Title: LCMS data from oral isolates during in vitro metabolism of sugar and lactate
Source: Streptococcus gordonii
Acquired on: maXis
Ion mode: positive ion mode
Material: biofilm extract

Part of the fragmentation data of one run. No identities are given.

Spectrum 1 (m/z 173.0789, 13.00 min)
SMALL (below 10%): m/z 159.0918	154.1233
LARGE (above 10% of base peak): m/z 173.0791	171.0991	160.1003	135.1208	128.1436	115.0553

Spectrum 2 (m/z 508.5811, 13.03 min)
SMALL (below 10%): m/z 505.3876	490.4332	475.3110	471.4702	401.2164	377.0787	313.1108	269.1278	256.3028	199.1107	171.1217
LARGE (above 10% of base peak): m/z 508.5805	506.4664	506.2255

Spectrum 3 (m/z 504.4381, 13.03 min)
LARGE (above 10% of base peak): m/z 504.4411	502.4272	502.3265	501.5135	501.3864	483.9145	462.2936	461.3397	438.3165	327.1791	282.2793	234.1533	217.2016	193.1464

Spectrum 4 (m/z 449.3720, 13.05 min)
SMALL (below 10%): m/z 409.2931	382.2594	323.2313	283.2025	168.9954	140.0721
LARGE (above 10% of base peak): m/z 449.3701	447.3702	447.3447	433.3259	281.1331	169.9885	167.9916	98.9851

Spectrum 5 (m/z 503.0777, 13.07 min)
SMALL (below 10%): m/z 501.4634	501.4033	501.3268	500.5116	462.3833	462.3348	461.3518	460.3656	439.1307	174.1125
LARGE (above 10% of base peak): m/z 503.0730	173.1184	172.1153	116.0528

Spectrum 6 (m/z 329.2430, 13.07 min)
SMALL (below 10%): m/z 304.2957	289.1513	287.1682	267.2667	249.2535	214.1473	173.1505	163.1462	151.1605	135.0075
LARGE (above 10% of base peak): m/z 329.2428	327.2230	286.2805	268.2751

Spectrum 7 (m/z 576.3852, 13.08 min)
LARGE (above 10% of base peak): m/z 576.3844	574.5262	574.4398	574.2842	573.5242	572.1353	538.4251	537.4101	537.3112	535.4070	534.3690	215.1824	150.1299	135.0029

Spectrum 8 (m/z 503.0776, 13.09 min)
SMALL (below 10%): m/z 500.4388	478.8929	463.3040	173.1157	151.1287	144.0930
LARGE (above 10% of base peak): m/z 501.4186	500.4180	463.3914	461.3913	461.3417	460.3291	172.1153	116.0539

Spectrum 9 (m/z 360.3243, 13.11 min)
SMALL (below 10%): m/z 358.3147	321.1808	320.2969	316.2600	298.0825	297.0045	264.2593	226.9512	184.0729	173.0720	150.1249
LARGE (above 10% of base peak): m/z 360.3238	158.9654

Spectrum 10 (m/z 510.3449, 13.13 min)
SMALL (below 10%): m/z 508.4796	508.2645	507.4796	507.3709	493.5233	492.4937	471.3677	471.1008	355.2437	282.2749	226.2575	129.9886
LARGE (above 10% of base peak): m/z 510.3451	508.5801

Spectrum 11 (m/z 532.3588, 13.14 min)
LARGE (above 10% of base peak): m/z 532.3546	530.4637	530.3956	530.3251	529.4482	518.7332	489.3725	371.2313	341.1669	314.8530	270.9829	226.9565	134.9980	119.0907

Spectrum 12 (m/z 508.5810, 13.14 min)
SMALL (below 10%): m/z 506.4680	505.4456	499.4255	489.3717	380.2816	344.2118	265.9703	256.3141	256.2927	242.1507	170.9656	135.0007
LARGE (above 10% of base peak): m/z 508.5796	506.4358

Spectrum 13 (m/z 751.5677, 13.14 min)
LARGE (above 10% of base peak): m/z 751.5779	749.5753	749.5261	748.5217	692.5060	611.5261	568.5066	542.4892	528.5181	200.9460	174.0815	148.9810	124.9979	115.0533

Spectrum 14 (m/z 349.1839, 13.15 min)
SMALL (below 10%): m/z 289.1819	177.1566	166.0661	152.1458	121.0993
LARGE (above 10% of base peak): m/z 349.1817	343.2875	291.1719	281.2333	264.2699	239.2329	236.9176	184.0744	164.1469

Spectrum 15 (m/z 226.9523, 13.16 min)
LARGE (above 10% of base peak): m/z 209.1156	208.1814	197.1055	185.2087	184.2107	184.1107	167.1823	167.1308	158.9614	143.9616	114.9658	107.0576

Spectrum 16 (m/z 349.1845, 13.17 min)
SMALL (below 10%): m/z 334.1565	309.2141	265.2762	236.9278	236.2411	208.2043	193.0856	125.0046	104.1088	96.0822
LARGE (above 10% of base peak): m/z 349.1834	264.2651	184.0716

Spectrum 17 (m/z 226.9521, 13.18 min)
LARGE (above 10% of base peak): m/z 225.2316	186.9786	184.2050	183.0885	172.1201	168.1846	167.1476	166.1646	161.9637	158.9641	143.9615	139.9896	118.9667	111.1147

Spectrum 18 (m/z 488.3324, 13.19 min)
LARGE (above 10% of base peak): m/z 488.3314	486.5246	486.3982	486.3686	485.3579	448.3687	447.3610	445.3187	337.2774	303.1926	282.9779	242.2959	193.0854	150.9843

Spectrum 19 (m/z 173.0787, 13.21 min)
SMALL (below 10%): m/z 135.1045
LARGE (above 10% of base peak): m/z 173.0774	159.0879	126.9701	117.0577

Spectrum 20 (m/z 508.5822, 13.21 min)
SMALL (below 10%): m/z 466.4013	465.3406	465.3016	450.4230	408.4072	386.3710	256.2981	251.1262	226.2122	199.1301	166.9402	147.0027
LARGE (above 10% of base peak): m/z 508.5809	506.4680

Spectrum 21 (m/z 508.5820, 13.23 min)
SMALL (below 10%): m/z 506.5685	506.4613	505.3574	467.3474	324.8932	315.0009	304.2954	256.2928	252.8670	210.0863	170.9601	135.0042	118.0481
LARGE (above 10% of base peak): m/z 508.5793

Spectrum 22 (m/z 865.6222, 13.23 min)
SMALL (below 10%): m/z 666.4824	563.8156	394.3234	184.0709
LARGE (above 10% of base peak): m/z 865.6205	727.5602	726.5621	543.4979	542.4833	495.5658	494.5657	478.3393	393.3019	150.1256

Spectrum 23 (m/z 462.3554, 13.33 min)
SMALL (below 10%): m/z 459.4850	447.0893	393.2126	270.9799	258.2730	225.0499	206.1477	166.0829	129.9864
LARGE (above 10% of base peak): m/z 462.3532	460.3932	460.3278	158.9630	150.1287

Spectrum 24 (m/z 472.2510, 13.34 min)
LARGE (above 10% of base peak): m/z 472.2480	470.3786	468.5410	441.2467	336.9346	310.3113	308.2921	294.1648	282.2790	265.9639	200.9545	173.1192	135.0043	116.0551

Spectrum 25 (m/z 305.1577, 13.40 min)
SMALL (below 10%): m/z 303.1524	249.1341	212.0207	195.1762	185.1653	165.1299
LARGE (above 10% of base peak): m/z 305.1553

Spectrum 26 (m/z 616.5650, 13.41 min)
LARGE (above 10% of base peak): m/z 616.5706	614.5582	614.4672	577.2777	523.2195	521.2118	477.5565	312.3293	304.0631	187.1475	164.0805	150.1267	136.1122	134.0956

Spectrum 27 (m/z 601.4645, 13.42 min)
SMALL (below 10%): m/z 599.5368	598.4613	598.3748	561.5097	560.5154	558.4683	552.5783	336.9377	315.1953	270.9782	226.9553
LARGE (above 10% of base peak): m/z 601.4657	599.4752	150.1275

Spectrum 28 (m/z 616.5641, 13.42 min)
LARGE (above 10% of base peak): m/z 616.5637	614.5544	614.4675	613.5334	613.4738	579.2787	577.2728	521.2242	482.3175	333.0612	315.0594	151.1302	150.1272	136.1160

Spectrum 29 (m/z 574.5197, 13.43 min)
LARGE (above 10% of base peak): m/z 574.5209	572.5264	572.4445	571.5137	547.2534	513.3842	313.1704	296.3118	289.2222	241.1635	200.9570	158.9612	153.1243	150.1289

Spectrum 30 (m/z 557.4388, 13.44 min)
SMALL (below 10%): m/z 555.4669	554.5806	554.5348	554.4385	515.4250	514.4270	471.4228	373.9011	352.9042	282.2760	226.9508	218.9120	150.1273
LARGE (above 10% of base peak): m/z 557.4376

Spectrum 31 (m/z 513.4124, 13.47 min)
SMALL (below 10%): m/z 511.5023	510.3030	509.1458	475.3984	473.3797	472.2268	284.3055	283.2631	256.2655	240.1788	158.9639	135.1163	134.9989
LARGE (above 10% of base peak): m/z 513.4125

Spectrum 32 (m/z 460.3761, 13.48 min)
LARGE (above 10% of base peak): m/z 460.3747	458.3787	457.3464	443.3265	442.8071	427.2335	420.4132	419.4051	418.4011	403.2361	226.9530	200.9460	158.9689	128.0445

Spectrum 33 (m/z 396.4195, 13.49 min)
SMALL (below 10%): m/z 394.2942	341.3619	266.2850	229.2397	195.9723	186.1850	184.0736	183.0671	150.1248	135.0052	130.1560	128.1458
LARGE (above 10% of base peak): m/z 396.4208	340.3592

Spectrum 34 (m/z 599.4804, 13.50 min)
LARGE (above 10% of base peak): m/z 599.4783	597.5951	597.4674	560.4973	557.4708	448.3690	397.2517	328.9308	314.3057	310.3138	300.2889	150.1279	136.1151	135.1185

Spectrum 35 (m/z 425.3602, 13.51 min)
SMALL (below 10%): m/z 423.3927	408.3033	407.3428	370.9974	314.1682	287.1143	270.0166	240.1942	218.9179	217.1048	175.1123	172.1124	145.1029
LARGE (above 10% of base peak): m/z 425.3592

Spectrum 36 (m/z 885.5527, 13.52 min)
LARGE (above 10% of base peak): m/z 885.5547	748.5275	686.3777	603.2966	551.4893	528.8170	494.5645	487.2123	466.5335	226.2179	224.2145	220.0353	217.1077	150.1308

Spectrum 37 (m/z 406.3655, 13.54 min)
SMALL (below 10%): m/z 404.3879	376.3024	308.1756	265.2692	217.1078	200.9544	198.0451	184.8811	136.0154	135.0034	129.9840	73.8845
LARGE (above 10% of base peak): m/z 406.3665	184.0741

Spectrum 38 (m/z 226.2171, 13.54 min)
SMALL (below 10%): m/z 224.1996	184.9813	158.9663	158.0994	154.1605	142.1597	137.9673	116.9459
LARGE (above 10% of base peak): m/z 226.2171	184.2107	143.9617	109.1028	107.0720	98.9594

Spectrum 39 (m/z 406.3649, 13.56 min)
LARGE (above 10% of base peak): m/z 406.3622	404.3679	367.2312	364.3004	321.0738	289.1548	264.2609	235.1533	219.0415	184.0757	163.8894	136.0084	135.1116	135.0020

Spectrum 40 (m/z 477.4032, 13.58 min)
SMALL (below 10%): m/z 475.3867	308.2942	283.2780	282.2796	271.9756	270.9802	261.1303	226.9464	196.1292	169.1332	167.1822	135.0051
LARGE (above 10% of base peak): m/z 477.4017	475.3245

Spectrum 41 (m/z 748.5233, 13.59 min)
LARGE (above 10% of base peak): m/z 748.5204	746.5690	746.4958	745.6449	745.5829	745.5253	605.5475	568.5010	528.5193	207.1144	150.1306	146.0056	139.0752	126.1419

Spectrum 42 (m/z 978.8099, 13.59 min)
SMALL (below 10%): m/z 851.6784	725.5444	562.4513	560.3906	466.4362	417.1087	353.2705	315.0117	224.1935	200.9571
LARGE (above 10% of base peak): m/z 562.4993	561.5045	560.4988	441.2962

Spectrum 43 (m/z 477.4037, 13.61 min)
SMALL (below 10%): m/z 441.3087	434.3544	309.2559	271.9887
LARGE (above 10% of base peak): m/z 477.4046	475.3949	475.3237	474.3046	433.3264	282.2731	256.2998	226.9493	135.0028	105.0694

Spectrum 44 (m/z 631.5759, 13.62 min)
LARGE (above 10% of base peak): m/z 631.5729	629.5778	629.5062	629.4550	628.5719	628.4587	628.4171	588.4830	562.5245	561.5037	560.4957	158.9638	151.1309	150.1285

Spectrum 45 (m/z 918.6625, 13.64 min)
LARGE (above 10% of base peak): m/z 916.6646	915.7048	872.6336	851.6710	850.6692	502.4864	501.4147	498.3893	496.5699	495.6007	495.5553	494.5644	441.2920	265.9515

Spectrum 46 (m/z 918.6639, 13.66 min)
SMALL (below 10%): m/z 603.3785	367.2348	297.1622	226.9446
LARGE (above 10% of base peak): m/z 916.7112	916.6876	916.6207	915.7424	852.6649	851.6739	850.6677	495.5710	463.3639	441.2997

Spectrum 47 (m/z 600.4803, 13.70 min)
LARGE (above 10% of base peak): m/z 600.4789	598.6229	598.5332	598.4692	597.4576	585.4169	559.4913	544.4825	308.1721	217.1048	163.0802	150.1265	136.1105	108.0544

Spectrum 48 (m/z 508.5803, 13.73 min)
SMALL (below 10%): m/z 506.5582	506.4759	506.4289	506.3102	505.4574	470.3515	337.2959	270.9854	256.2549	242.2744	194.2099	150.1335
LARGE (above 10% of base peak): m/z 508.5812	441.2970

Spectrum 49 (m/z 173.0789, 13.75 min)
SMALL (below 10%): m/z 160.1025	159.0920	157.0900	139.9896	135.1046	134.1002	134.0772
LARGE (above 10% of base peak): m/z 173.0778

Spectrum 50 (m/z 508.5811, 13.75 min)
SMALL (below 10%): m/z 506.3897	506.1277	505.4394	492.5487	468.2432	442.3037	441.3350	283.2700	270.3150	256.3062	199.1443	132.9871
LARGE (above 10% of base peak): m/z 508.5809	441.2971

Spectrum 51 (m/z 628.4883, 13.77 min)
SMALL (below 10%): m/z 626.6531	626.5602	626.5193	626.4323	625.5543	625.5413	625.5013	587.5265	151.1272
LARGE (above 10% of base peak): m/z 562.5133	561.5035	560.4992	172.1167	150.1272

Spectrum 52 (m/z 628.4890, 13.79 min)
SMALL (below 10%): m/z 628.4839	626.5656	626.4713	626.4290	625.5491	585.4901	562.5024	478.4059	477.4138	173.0783	151.1294
LARGE (above 10% of base peak): m/z 561.5010	560.5020	150.1269

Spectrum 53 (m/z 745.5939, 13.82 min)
LARGE (above 10% of base peak): m/z 745.5881	743.6590	742.7047	742.5742	686.5712	605.5353	602.5218	495.5899	461.4338	247.1310	185.9905	151.1315	150.1277	135.1070

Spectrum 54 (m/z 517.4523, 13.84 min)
LARGE (above 10% of base peak): m/z 517.4479	515.4345	515.4249	515.3597	478.2545	473.3848	364.2927	286.0277	264.8742	264.2662	240.1571	176.1408	172.1113	111.1232

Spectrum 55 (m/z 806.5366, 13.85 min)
SMALL (below 10%): m/z 172.1153
LARGE (above 10% of base peak): m/z 804.6533	804.6010	803.5897	802.6612	740.5522	739.5474	738.5490	620.4860	270.9740	236.1553	217.1057	146.9812	135.0021

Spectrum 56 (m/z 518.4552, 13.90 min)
LARGE (above 10% of base peak): m/z 516.4455	515.4219	502.4995	479.3484	478.2563	477.4046	477.3387	475.3965	449.3600	358.9754	270.9724	264.2605	262.8506	158.9714

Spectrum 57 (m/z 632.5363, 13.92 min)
LARGE (above 10% of base peak): m/z 632.5278	630.6090	630.5770	630.4667	629.5378	629.4998	571.5186	362.9286	341.1944	255.1766	202.8094	151.1289	150.1272	136.1105

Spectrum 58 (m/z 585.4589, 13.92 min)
LARGE (above 10% of base peak): m/z 585.4621	583.4988	583.4579	583.3416	547.4729	543.4541	541.4501	405.9622	380.9454	316.1998	244.9875	175.0728	151.1165	150.1278

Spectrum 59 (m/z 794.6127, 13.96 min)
SMALL (below 10%): m/z 792.6309	790.5092	587.4069	502.5120	462.8969	252.1114	217.1063	200.0328	184.0717	158.9563	136.1159
LARGE (above 10% of base peak): m/z 794.6100	173.0745	150.1257

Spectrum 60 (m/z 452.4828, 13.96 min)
SMALL (below 10%): m/z 449.4610	449.4081	433.2726	274.0769	229.2386	229.1613	226.9404	199.9737	135.0003
LARGE (above 10% of base peak): m/z 452.4814	450.3763	315.0081	256.2614	228.2330
